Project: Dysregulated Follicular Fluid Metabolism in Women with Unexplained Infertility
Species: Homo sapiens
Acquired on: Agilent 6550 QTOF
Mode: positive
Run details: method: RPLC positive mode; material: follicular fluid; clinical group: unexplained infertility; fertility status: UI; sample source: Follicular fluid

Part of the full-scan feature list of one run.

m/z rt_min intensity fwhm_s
424.3409 9.87 2.7e3 16
325.3089 9.92 1.2e4 22
324.3239 9.92 1.2e4 22
423.3788 9.92 1.1e4 47
537.4109 9.92 1.1e4 31
691.3084 9.92 1.0e4 15
463.3737 9.92 9.3e3 47
443.3870 9.92 7.8e3 37
409.3747 9.92 6.7e3 19
493.3860 9.92 6.5e3 18
533.3762 9.92 6.3e3 49
489.3523 9.92 6.2e3 46
580.4515 9.92 6.1e3 22
377.3375 9.92 5.8e3 40
467.3718 9.92 5.6e3 51
556.4507 9.92 5.4e3 31
321.2774 9.92 5.3e3 18
559.3915 9.92 4.3e3 28
500.4231 9.92 4.2e3 25
613.2611 9.92 4.0e3 18
371.3166 9.92 3.9e3 15
460.4317 9.92 3.9e3 12
445.3270 9.92 3.9e3 22
662.2686 9.92 3.3e3 26
291.2293 9.92 3.1e3 51
430.3753 9.92 2.7e3 26
415.3538 9.97 1.5e4 40
335.2930 9.97 1.4e4 31
165.0895 9.97 1.3e4 21
113.1318 9.97 1.2e4 21
431.3477 9.97 8.6e3 40
951.5228 9.97 7.1e3 18
266.2823 9.97 7.0e3 18
167.0326 9.97 6.7e3 18
163.0376 9.97 6.4e3 25
686.3622 9.97 6.2e3 18
416.3625 9.97 6.1e3 49
413.3373 9.97 6.0e3 41
740.3162 9.97 3.9e3 12
439.3593 9.97 3.8e3 22
515.8450 9.97 3.7e3 15
411.3219 9.97 3.2e3 45
557.3765 9.97 3.1e3 19
391.3539 10.01 1.5e4 46
697.3391 10.01 1.3e4 21
501.3904 10.01 1.1e4 31
763.3920 10.01 1.1e4 18
582.4675 10.01 9.4e3 37
469.3262 10.01 9.1e3 24
996.6143 10.01 7.8e3 15
515.3668 10.01 5.7e3 25
415.2098 10.01 4.8e3 88
675.2564 10.01 4.7e3 15
485.3930 10.01 4.1e3 31
446.3713 10.01 4.0e3 18
395.3496 10.01 3.6e3 25
387.1786 10.01 3.5e3 88
123.0796 10.01 3.0e3 55
488.4543 10.08 1.2e4 15
451.3740 10.08 1.1e4 31
517.3837 10.08 1.0e4 35
268.2616 10.08 6.8e3 28
296.2928 10.08 5.4e3 24
240.2303 10.08 5.4e3 21
102.1269 10.08 5.0e3 89
226.2150 10.08 4.5e3 15
351.3211 10.08 3.8e3 33
389.3739 10.08 3.7e3 15
473.3148 10.12 1.3e4 16
475.3740 10.12 1.0e4 44
456.4011 10.12 1.0e4 25
158.1527 10.12 9.6e3 95
495.4016 10.12 9.0e3 15
541.3835 10.12 7.9e3 31
445.3632 10.12 7.6e3 40
459.3412 10.12 6.9e3 21
474.4462 10.12 6.8e3 21
473.3565 10.12 6.7e3 53
348.3234 10.12 6.3e3 27
254.2473 10.12 6.3e3 25
574.3819 10.12 6.2e3 53
471.3417 10.12 5.7e3 27
408.3812 10.12 4.8e3 19
444.4367 10.12 4.7e3 16
652.5065 10.12 4.7e3 28
441.3285 10.12 4.6e3 27
584.2575 10.12 4.6e3 25
365.3161 10.12 4.0e3 16
572.4843 10.12 3.9e3 13
441.3721 10.12 3.8e3 22
179.1415 10.12 3.2e3 18
387.3231 10.17 1.3e4 25
652.5595 10.17 1.2e4 18
477.3895 10.17 1.0e4 37
460.2662 10.17 1.0e4 68
494.4161 10.17 9.7e3 25
518.3784 10.17 9.6e3 18
543.3972 10.17 8.3e3 28
600.3967 10.17 6.9e3 25
470.2552 10.17 5.5e3 25
560.3993 10.17 5.0e3 22
466.3876 10.17 4.7e3 21
323.3255 10.17 4.3e3 25
207.1729 10.17 4.3e3 35
491.4273 10.17 4.1e3 12
353.3394 10.23 1.5e4 25
381.3124 10.23 1.5e4 22
393.2851 10.23 1.4e4 85
456.4365 10.23 1.1e4 22
520.4299 10.23 1.1e4 25
432.2352 10.23 1.1e4 68
458.4527 10.23 9.3e3 18
395.3824 10.23 9.1e3 12
308.2926 10.23 8.5e3 18
397.3443 10.23 8.3e3 46
352.3550 10.23 8.1e3 25
812.6248 10.23 6.2e3 13
364.3534 10.23 6.2e3 22
274.2719 10.23 6.0e3 92
324.2145 10.23 5.9e3 62
788.6068 10.23 5.4e3 19
181.1576 10.23 4.4e3 25
455.3449 10.23 4.4e3 18
587.4243 10.23 4.0e3 22
609.4740 10.23 3.8e3 16
443.3466 10.23 3.7e3 31
499.3713 10.23 3.6e3 24
450.3888 10.23 3.5e3 13
656.5393 10.28 1.5e4 29
547.4333 10.28 1.5e4 25
545.4140 10.28 1.2e4 25
466.4206 10.28 1.0e4 22
441.2957 10.28 9.6e3 22
529.4208 10.28 8.6e3 30
127.1471 10.28 8.5e3 16
368.2311 10.28 8.1e3 28
654.5267 10.28 7.8e3 31
522.4449 10.28 7.7e3 16
478.3894 10.28 7.7e3 37
633.4698 10.28 7.4e3 18
613.4377 10.28 7.0e3 25
404.3539 10.28 6.9e3 37
569.4134 10.28 6.7e3 18
367.2241 10.28 6.1e3 15
554.4732 10.28 5.8e3 19
508.4385 10.28 5.7e3 15
494.3225 10.28 5.7e3 40
832.6329 10.28 5.5e3 16
497.4237 10.28 5.3e3 13
655.5222 10.28 5.0e3 19
631.4488 10.28 3.8e3 16
484.4320 10.34 1.3e4 25
435.3438 10.34 1.3e4 25
589.4403 10.34 1.3e4 27
403.3544 10.34 1.2e4 50
672.5347 10.34 1.0e4 12
728.5823 10.34 9.3e3 16
457.3622 10.34 9.1e3 22
684.5577 10.34 8.6e3 30
447.3776 10.34 7.4e3 28
461.3576 10.34 7.1e3 43
419.2325 10.34 7.0e3 16
498.4467 10.34 6.8e3 33
439.3751 10.34 6.8e3 22
634.4968 10.34 6.2e3 27
608.4805 10.34 6.2e3 22
452.4034 10.34 6.1e3 19
487.4110 10.34 5.9e3 22
554.4330 10.34 5.7e3 50
744.5822 10.34 5.5e3 25
363.1694 10.34 5.2e3 16
221.1521 10.34 4.8e3 12
461.3923 10.34 4.7e3 34
530.2294 10.34 4.6e3 12
604.4332 10.34 4.4e3 16
668.5565 10.34 4.2e3 30
349.3420 10.34 3.6e3 18
381.3505 10.38 1.5e4 18
109.1006 10.38 1.5e4 37
393.3510 10.38 1.4e4 18
610.4997 10.38 1.4e4 25
299.2587 10.38 1.3e4 18
488.3926 10.38 1.3e4 15
549.4501 10.38 1.2e4 28
317.2647 10.38 1.2e4 13
223.1675 10.38 1.2e4 43
309.3127 10.38 1.2e4 22
253.2511 10.38 1.1e4 18
772.6077 10.38 1.0e4 18
313.2778 10.38 1.0e4 15
277.2145 10.38 1.0e4 46
716.5570 10.38 9.7e3 21
816.6337 10.38 9.7e3 18
163.1472 10.38 9.2e3 34
123.1160 10.38 8.1e3 37
760.5856 10.38 7.7e3 15
295.2246 10.38 7.2e3 28
622.4421 10.38 7.1e3 18
261.2191 10.38 6.4e3 33
137.1316 10.38 6.4e3 30
389.3382 10.38 6.2e3 50
834.5879 10.38 6.1e3 15
571.4292 10.38 6.0e3 34
411.4286 10.38 5.5e3 24
433.3286 10.38 5.3e3 12
159.1157 10.38 5.3e3 18
459.3774 10.38 5.2e3 37
131.0844 10.38 4.9e3 49
489.4239 10.38 4.6e3 12
382.4009 10.38 4.5e3 13
399.3553 10.38 4.4e3 28
187.1468 10.38 3.7e3 15
243.2089 10.44 1.4e4 24
135.1161 10.44 1.4e4 21
265.2510 10.44 1.3e4 18
175.1470 10.44 1.2e4 21
119.0850 10.44 1.2e4 28
149.1314 10.44 1.1e4 21
115.0537 10.44 1.1e4 43
203.1782 10.44 1.1e4 18
189.1625 10.44 1.1e4 28
860.6586 10.44 1.1e4 18
257.2245 10.44 1.0e4 18
472.4335 10.44 1.0e4 28
606.5047 10.44 9.6e3 18
550.4739 10.44 8.8e3 18
453.4015 10.44 8.6e3 25
588.4371 10.44 8.3e3 32
259.2401 10.44 7.7e3 15
287.2712 10.44 7.7e3 12
217.1928 10.44 7.6e3 37
133.1004 10.44 7.5e3 28
804.6136 10.44 7.5e3 12
247.2402 10.44 7.4e3 15
233.2248 10.44 7.3e3 21
191.1781 10.44 7.3e3 28
219.2094 10.44 7.1e3 21
229.1939 10.44 6.8e3 15
588.5112 10.44 6.8e3 34
215.1777 10.44 6.5e3 30
121.1005 10.44 6.4e3 43
128.0613 10.44 6.1e3 56
285.2561 10.44 6.1e3 12
555.4371 10.44 6.0e3 25
532.3525 10.44 5.8e3 15
669.4904 10.44 5.4e3 21
273.2546 10.44 5.3e3 15
848.6356 10.44 5.3e3 12
117.0693 10.44 5.1e3 37
107.0847 10.44 4.9e3 37
145.1003 10.44 4.5e3 62
177.1626 10.44 4.5e3 43
271.2401 10.44 4.4e3 12
205.1936 10.44 4.2e3 12
602.5244 10.49 1.3e4 12
904.6856 10.49 9.3e3 18
608.5178 10.49 9.3e3 21
860.6038 10.49 8.8e3 18
492.4344 10.49 8.8e3 18
948.7118 10.49 8.2e3 15
551.3250 10.49 8.1e3 12
672.5648 10.49 6.9e3 19
670.5572 10.49 6.3e3 18
659.5080 10.49 6.0e3 21
396.4166 10.49 5.7e3 25
572.5146 10.49 5.3e3 12
492.4730 10.53 1.5e4 19
722.5479 10.53 1.4e4 12
695.5058 10.53 1.1e4 19
553.4784 10.53 1.0e4 21
368.3848 10.53 9.3e3 30
535.4660 10.53 9.1e3 19
601.4746 10.53 8.4e3 21
650.4732 10.53 8.4e3 18
517.4552 10.53 7.7e3 28
554.3901 10.53 7.4e3 15
582.5051 10.53 7.1e3 30
536.4965 10.53 7.0e3 18
670.4721 10.53 6.9e3 15
536.4678 10.53 6.7e3 25
992.7378 10.53 6.6e3 12
584.5180 10.53 5.9e3 21
489.4610 10.53 4.3e3 18
255.2301 10.53 3.7e3 31
518.4882 10.58 1.4e4 18
355.2820 10.58 1.3e4 18
844.6102 10.58 9.6e3 18
543.4742 10.58 7.8e3 40
410.4323 10.58 7.3e3 15
686.5363 10.58 5.3e3 15
581.5050 10.58 5.0e3 21
582.4563 10.58 4.9e3 15
585.4291 10.58 4.9e3 15
506.4892 10.58 4.2e3 12
554.5057 10.58 4.0e3 12
718.5529 10.63 1.1e4 18
606.5372 10.63 8.6e3 12
502.4928 10.63 7.2e3 18
680.5716 10.63 7.1e3 18
790.5506 10.63 6.8e3 24
509.4993 10.63 6.6e3 15
424.4476 10.63 6.2e3 15
656.5742 10.63 6.1e3 18
526.4777 10.63 4.0e3 18
583.4648 10.63 4.0e3 12
294.1584 10.63 3.7e3 18
693.5481 10.63 3.4e3 22
632.4611 10.63 3.3e3 12
547.3960 10.63 2.9e3 15
551.4208 10.69 1.5e4 15
711.5377 10.69 1.5e4 15
549.4064 10.69 1.2e4 15
752.5801 10.69 1.1e4 15
264.2665 10.69 9.7e3 20
796.6080 10.69 9.2e3 15
567.4150 10.69 8.6e3 15
540.5302 10.69 8.4e3 15
840.6346 10.69 6.4e3 15
618.4825 10.69 6.1e3 16
658.5911 10.69 5.5e3 12
884.6586 10.69 4.8e3 12
438.4637 10.69 4.4e3 12
816.5688 10.69 4.4e3 22
814.5550 10.69 4.2e3 20
657.5272 10.69 3.7e3 15
631.4902 10.69 3.7e3 12
658.5267 10.69 3.1e3 12
737.5750 10.69 3.0e3 19
851.6243 10.69 2.7e3 16
800.5736 10.74 1.5e4 22
721.5771 10.74 1.3e4 16
608.4608 10.74 1.3e4 22
379.3518 10.74 1.1e4 27
572.4847 10.74 1.1e4 12
586.4343 10.74 1.0e4 15
227.1991 10.74 8.7e3 22
476.3617 10.74 7.8e3 12
738.5057 10.74 6.9e3 16
796.5428 10.74 6.5e3 15
739.5157 10.74 6.1e3 15
822.5583 10.74 5.9e3 16
565.3994 10.74 4.9e3 16
824.6385 10.74 4.4e3 16
634.4708 10.74 3.5e3 15
763.5074 10.74 2.9e3 12
653.4494 10.74 2.1e3 12
772.5441 10.79 1.5e4 12
685.5594 10.79 1.2e4 15
124.9992 10.79 9.8e3 15
802.5865 10.79 9.6e3 19
540.4932 10.79 8.1e3 19
281.2930 10.79 8.0e3 12
747.5710 10.79 6.7e3 34
824.5739 10.79 4.9e3 19
610.5360 10.79 3.9e3 12
548.5353 10.79 3.0e3 9
799.6211 10.79 2.9e3 13
853.6365 10.79 2.3e3 13
912.6897 10.79 2.1e3 13
718.5343 10.83 1.3e4 13
755.5947 10.83 7.8e3 28
623.4985 10.83 7.1e3 13
466.4943 10.83 6.8e3 13
803.6558 10.83 4.8e3 13
442.3507 10.83 4.2e3 20
779.5944 10.83 4.0e3 13
364.2584 10.83 4.0e3 13
801.6400 10.83 3.6e3 19
583.5043 10.83 3.1e3 22
585.5199 10.83 2.3e3 16
410.4685 10.83 2.3e3 13
827.6563 10.83 2.0e3 16
601.5142 10.89 1.3e4 20
607.3864 10.89 1.2e4 16
826.5892 10.89 7.1e3 20
625.5142 10.89 5.2e3 16
610.6192 10.89 5.1e3 13
694.4916 10.89 4.4e3 13
805.6116 10.89 4.2e3 22
337.2712 10.89 3.2e3 16
738.5372 10.89 2.8e3 14
609.5188 10.89 2.7e3 14
829.6715 10.89 2.6e3 13
549.4825 10.89 2.6e3 22
828.5470 10.89 2.3e3 25
638.5660 10.89 1.8e3 14
413.3020 10.89 1.2e3 14
830.5637 10.95 1.4e4 22
617.5086 10.95 3.2e3 22
313.2714 10.95 3.0e3 28
494.5251 10.95 2.7e3 19
339.2864 10.95 2.3e3 22
407.3823 10.95 1.7e3 23
852.6054 10.95 1.6e3 19
577.5131 11.01 7.1e3 22
778.5659 11.01 4.8e3 19
792.6596 11.01 2.3e3 19
619.5226 11.01 1.6e3 16
856.5780 11.01 1.3e3 23
551.4976 11.01 1.2e3 19
